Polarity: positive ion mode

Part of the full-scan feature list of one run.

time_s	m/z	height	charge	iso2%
198	203.064	9.8e3	-	-
198	315.080	2.9e3	-	-
198	299.110	1.3e4	1	-
198	272.936	8.3e3	-	-
198	236.073	2.7e3	-	-
199	257.975	4.5e3	-	-
199	758.568	3.0e3	-	-
199	634.990	2.9e3	3	-
199	285.131	1.8e4	1	-
199	819.048	5.3e3	-	-
199	910.162	4.0e3	-	-
199	857.480	6.2e3	-	-
199	849.966	5.7e3	-	-
199	713.944	2.5e3	-	-
199	907.221	2.4e3	-	-
200	939.961	1.7e4	-	-
200	939.847	1.6e4	-	-
200	940.185	1.1e4	-	-
200	279.096	7.3e3	-	-
200	857.374	6.2e3	-	-
200	247.086	6.0e3	-	-
200	708.389	3.8e3	-	-
200	659.829	3.3e3	-	-
200	909.937	3.3e3	-	-
200	591.644	2.6e3	3	-
200	939.737	1.3e4	3	-
200	846.468	8.0e3	-	-
200	772.693	5.9e3	-	-
200	846.569	5.1e3	-	-
200	849.863	4.7e3	-	-
200	857.673	4.7e3	-	-
200	819.343	4.5e3	-	-
200	944.066	3.9e3	-	-
200	848.168	3.9e3	-	-
200	905.921	3.8e3	-	-
200	857.774	3.5e3	-	-
200	940.518	3.5e3	-	-
200	952.406	3.4e3	-	-
200	943.950	3.1e3	3	-
200	774.701	2.7e3	-	-
200	848.463	2.7e3	-	-
200	852.163	2.6e3	-	-
200	944.398	2.5e3	-	-
200	942.292	2.4e3	-	-
200	996.509	2.4e3	-	-
200	942.517	2.3e3	-	-
200	705.475	1.7e4	-	-
200	769.703	9.0e3	-	-
200	705.641	6.1e3	-	-
200	952.520	4.0e3	-	-
200	819.666	3.8e3	-	-
200	906.099	3.4e3	-	-
200	906.279	2.4e3	-	-
200	274.965	2.3e3	-	-
201	952.623	4.4e3	-	-
201	713.835	2.7e3	-	-
201	746.520	8.1e3	3	-
201	895.417	6.4e3	-	-
201	771.242	3.5e3	-	-
201	895.220	3.1e3	-	-
201	664.746	3.1e3	-	-
201	952.968	2.6e3	-	-
201	895.620	8.4e3	-	-
201	940.294	8.3e3	-	-
201	279.092	8.0e3	-	-
201	895.821	7.2e3	-	-
201	746.357	7.0e3	2	-
201	231.907	5.5e3	-	-
201	896.017	5.1e3	-	-
201	772.877	3.4e3	-	-
201	896.221	3.3e3	-	-
201	746.192	3.3e3	-	-
201	753.013	2.6e3	-	-
201	747.028	3.4e3	-	-
201	952.851	3.1e3	-	-
201	903.609	2.5e3	-	-
202	942.398	2.4e3	-	-
202	257.135	3.5e3	-	-
203	229.142	2.9e3	-	-
203	489.314	2.7e3	-	-
203	241.976	2.5e3	-	-
203	950.941	2.3e3	-	-
203	274.202	2.9e3	-	-
204	922.395	2.4e3	3	-
204	729.653	2.9e3	-	-
204	922.508	2.8e3	-	-
204	729.392	2.5e3	2	-
204	933.061	1.2e4	-	-
204	881.113	6.1e3	-	-
204	881.340	5.9e3	-	-
204	830.351	4.2e3	-	-
205	991.249	1.6e4	-	-
205	991.505	9.7e3	-	-
205	933.178	8.9e3	-	-
205	830.667	3.1e3	-	-
205	821.438	2.9e3	-	-
205	219.899	2.3e3	-	-
205	881.223	7.5e3	-	-
205	817.342	2.8e3	-	-
205	511.329	2.5e3	-	-
205	759.563	2.4e3	-	-
205	991.811	2.3e3	-	-
205	388.192	5.4e3	-	-
205	922.619	2.7e3	-	-
205	759.035	2.3e3	-	-
206	203.063	1.5e4	1	-
206	708.498	2.4e3	-	-
206	704.575	2.5e3	-	-
206	329.156	2.4e3	-	-
206	842.800	3.9e3	-	-
206	842.598	3.2e3	-	-
206	842.396	3.0e3	-	-
206	207.124	2.7e3	-	-
206	842.999	2.6e3	-	-
207	231.907	6.0e3	-	-
207	619.146	2.3e3	-	-
207	199.188	4.6e3	-	-
207	618.983	3.6e3	-	-
207	742.372	3.1e3	-	-
207	723.409	3.7e3	-	-
207	618.823	3.4e3	-	-
207	257.975	4.3e3	-	-
207	278.027	3.0e3	-	-
207	274.965	2.3e3	-	-
208	245.917	2.3e3	-	-
208	723.666	5.3e3	-	-
208	775.570	5.2e3	-	-
208	555.351	2.6e3	-	-
209	775.427	7.4e3	-	-
209	933.181	3.4e3	-	-
209	904.413	3.1e3	-	-
209	775.713	2.9e3	-	-
209	236.168	2.5e3	-	-
209	906.838	2.4e3	-	-
209	304.248	8.4e3	-	-
209	229.139	6.7e3	-	-
209	835.000	5.9e3	-	-
209	282.903	3.3e3	-	-
209	932.999	3.6e3	-	-
210	257.979	4.0e3	-	-
210	218.974	3.6e3	-	-
210	331.209	8.5e3	-	-
210	289.927	2.4e3	-	-
211	98.984	4.0e3	-	-
211	318.878	1.1e4	-	-
211	101.950	8.4e3	-	-
211	273.955	6.5e3	-	-
211	399.771	3.0e3	-	-
211	675.540	2.6e3	-	-
212	690.051	3.0e3	-	-
212	827.850	2.8e3	-	-
212	193.129	2.6e3	-	-
213	289.927	2.3e3	-	-
213	257.975	4.4e3	-	-
213	712.050	3.0e3	3	-
213	115.960	2.8e3	-	-
214	185.111	4.8e3	-	-
214	678.570	4.4e3	-	-
214	678.771	3.6e3	-	-
214	678.971	2.4e3	-	-
214	847.960	3.3e3	-	-
214	786.596	2.6e3	-	-
214	678.371	2.4e3	-	-
214	760.580	6.5e3	-	-
214	316.052	2.8e3	-	-
215	209.201	3.2e3	-	-
215	282.903	2.9e3	-	-
215	219.899	2.4e3	-	-
215	759.565	3.0e3	-	-
215	274.965	2.4e3	-	-
216	725.845	4.6e3	2	-
216	614.351	3.2e3	-	-
216	613.341	1.3e4	2	-
216	489.555	5.5e3	3	-
216	471.580	4.5e3	3	-
216	733.825	4.3e3	2	-
216	998.502	3.1e3	-	-
217	236.168	5.3e3	-	-
217	255.010	3.2e3	-	-
217	149.060	1.3e4	-	-
217	241.976	2.4e3	-	-
217	217.104	5.3e3	-	-
217	295.048	4.6e3	-	-
218	236.999	5.6e3	-	-
218	273.955	4.3e3	-	-
218	272.933	8.7e3	-	-
218	312.152	4.7e3	-	-
218	218.977	3.7e3	-	-
218	646.575	2.6e3	-	-
218	257.979	4.2e3	-	-
219	371.265	3.4e3	2	-
219	199.189	4.5e3	-	-
219	768.253	2.4e3	3	-
219	331.204	5.1e3	-	-
219	703.574	4.0e3	-	-
219	282.903	3.3e3	-	-
219	921.895	2.7e3	-	-
219	921.702	2.7e3	-	-
219	249.918	2.5e3	-	-
219	768.419	2.9e3	3	-
219	922.096	2.3e3	-	-
220	115.961	3.4e3	-	-
220	236.073	2.7e3	-	-
220	231.907	6.1e3	-	-
220	799.103	3.0e3	3	-
220	219.896	2.6e3	-	-
221	272.936	8.3e3	-	-
221	704.574	2.4e3	-	-
221	409.110	2.3e3	-	-
221	104.008	2.6e3	-	-
222	173.928	2.8e3	-	-
223	440.264	2.6e3	-	-
223	256.954	3.4e3	-	-
224	236.070	2.6e3	-	-
225	239.969	7.4e3	-	-
225	337.226	5.3e3	-	-
225	229.139	2.6e3	-	-
225	237.002	4.8e3	-	-
225	126.990	4.6e3	-	-
225	326.085	4.5e3	-	-
226	218.974	3.6e3	-	-
226	782.557	4.0e3	-	-
226	914.285	7.5e3	-	-
226	218.151	5.5e3	-	-
226	913.699	2.8e3	-	-
226	787.608	2.3e3	-	-
227	914.096	6.8e3	-	-
227	185.115	5.5e3	-	-
227	914.495	5.1e3	-	-
227	761.742	6.9e3	3	-
227	914.299	5.7e3	-	-
227	913.886	5.3e3	-	-
227	761.585	6.9e3	3	-
228	385.147	1.1e4	1	-
228	401.116	2.4e3	-	-
228	505.721	2.5e3	-	-
229	785.583	2.5e3	-	-
229	204.174	5.2e3	-	-
229	440.257	2.5e3	-	-
229	363.218	2.5e3	-	-
230	761.593	6.7e3	1	-
230	315.178	3.9e3	-	-
230	676.797	3.7e3	2	-
230	788.607	2.7e3	-	-
230	478.327	4.0e3	-	-
230	219.899	2.5e3	-	-
230	289.927	2.3e3	-	-
231	389.248	3.2e3	-	-
231	272.936	7.4e3	-	-
231	759.571	6.4e3	-	-
231	398.762	5.9e3	2	-
231	732.552	3.6e3	-	-
231	256.954	3.3e3	-	-
232	754.518	3.4e3	-	-
232	808.573	2.5e3	-	-
232	236.073	2.4e3	-	-
232	257.975	3.8e3	-	-
233	781.546	3.4e3	-	-
233	257.979	3.4e3	-	-
233	282.903	2.9e3	-	-
233	784.581	6.5e3	-	-
233	273.955	4.3e3	-	-
233	788.617	3.1e3	-	-
233	972.850	2.4e3	-	-
234	236.999	4.8e3	-	-
234	219.899	2.6e3	-	-
234	734.570	2.6e3	-	-
235	758.568	1.5e4	-	-
235	126.997	3.3e3	-	-
236	230.048	8.6e3	-	-
236	399.769	7.4e3	2	-
236	189.023	5.2e3	-	-
236	857.638	2.3e3	-	-
236	318.979	6.6e3	-	-
236	133.064	4.7e3	-	-
236	248.059	3.0e3	-	-
236	785.591	6.4e3	-	-
236	774.844	6.3e3	-	-
236	678.172	3.2e3	-	-
236	744.595	2.4e3	-	-
236	787.604	4.6e3	-	-
237	942.311	3.4e3	-	-
237	760.771	4.8e3	-	-
237	774.987	4.8e3	-	-
237	762.590	3.2e3	-	-
237	782.565	1.1e4	1	-
237	786.598	1.1e4	-	-
237	834.363	4.2e3	-	-
237	288.214	3.5e3	-	-
237	301.072	2.8e3	-	-
238	890.584	4.5e3	-	-
238	841.337	8.5e3	-	-
238	688.553	7.2e3	-	-
238	780.550	5.6e3	1	-
238	834.603	2.9e3	-	-
238	761.585	9.1e3	-	-
238	723.388	4.8e3	-	-
238	678.118	3.2e3	-	-
239	808.580	5.1e3	-	-
239	412.777	3.5e3	-	-
239	810.589	3.4e3	-	-
239	929.372	3.0e3	-	-
239	797.060	9.1e3	-	-
239	218.974	2.7e3	-	-
239	658.661	4.7e3	-	-
240	724.519	3.0e3	-	-
241	316.054	1.3e4	-	-
241	188.919	1.0e4	-	-
241	273.955	5.2e3	-	-
241	216.950	3.5e3	-	-
241	239.966	6.3e3	-	-
241	834.374	3.9e3	-	-
242	784.587	4.3e3	-	-
242	783.578	4.3e3	-	-
242	723.258	3.4e3	-	-
242	657.231	3.0e3	-	-
242	863.277	2.4e3	-	-
242	657.237	2.3e3	-	-
242	229.139	2.3e3	-	-
243	934.320	2.6e3	-	-
243	797.055	5.4e3	-	-
243	126.989	3.4e3	-	-
243	946.310	3.3e3	-	-
243	722.431	2.7e3	-	-
243	512.196	3.1e3	-	-
244	784.578	3.3e3	-	-
244	198.938	3.9e3	-	-
244	847.107	3.5e3	-	-
244	366.139	3.3e3	-	-
244	273.951	2.7e3	-	-
245	787.595	4.2e3	-	-
246	805.178	1.2e4	-	-
246	857.304	6.2e3	-	-
246	858.195	4.5e3	-	-
246	758.966	3.1e3	-	-
246	788.616	5.0e3	-	-
246	804.798	4.0e3	-	-
247	787.605	4.2e3	-	-
247	126.990	2.9e3	-	-
247	809.582	2.4e3	-	-
247	744.549	2.3e3	-	-
248	296.118	6.5e3	-	-
248	759.565	3.1e3	-	-
248	989.696	2.8e3	-	-
248	282.907	2.5e3	-	-
248	841.618	3.6e3	-	-
248	299.110	5.7e3	-	-
248	808.573	4.6e3	-	-
248	237.002	4.2e3	-	-
248	989.818	3.5e3	-	-
248	808.586	3.5e3	-	-
248	884.998	2.7e3	-	-
248	154.990	2.3e3	-	-
249	993.341	3.2e3	-	-
249	933.779	5.0e3	-	-
249	780.552	4.5e3	-	-
249	991.172	3.0e3	-	-
249	137.987	2.9e3	-	-
250	375.234	4.5e3	-	-
252	213.145	4.5e3	-	-
252	809.591	2.3e3	-	-
253	487.152	3.6e3	-	-
253	789.624	2.4e3	-	-
253	357.136	4.3e3	-	-
253	266.174	7.1e3	-	-
253	226.178	5.7e3	-	-
253	261.110	5.1e3	-	-
253	219.896	2.6e3	-	-
254	219.899	2.7e3	-	-
254	231.907	5.3e3	-	-
254	307.182	3.5e3	-	-
254	759.578	2.8e3	-	-
254	373.220	2.5e3	-	-
254	103.954	2.4e3	-	-
256	236.161	3.4e3	-	-
256	439.161	5.1e3	-	-
256	470.135	3.9e3	-	-
256	472.134	3.4e3	-	-
256	88.021	2.3e3	-	-
257	483.137	2.6e3	-	-
257	290.074	9.3e3	-	-
257	292.073	4.6e3	-	-
257	189.119	3.1e3	-	-
257	219.896	2.7e3	-	-
258	202.216	7.3e3	-	-
258	761.583	4.6e3	-	-
259	786.591	4.2e3	-	-
259	257.975	3.3e3	-	-
259	856.889	2.7e3	-	-
259	163.074	2.5e3	-	-
259	241.976	2.3e3	-	-
259	282.907	3.1e3	-	-
260	761.594	3.2e3	-	-
260	298.045	2.9e3	-	-
260	199.183	1.1e4	-	-
260	231.907	5.6e3	-	-
260	219.899	3.2e3	-	-
261	262.236	1.1e4	-	-
261	126.989	3.8e3	-	-
261	787.604	2.8e3	-	-
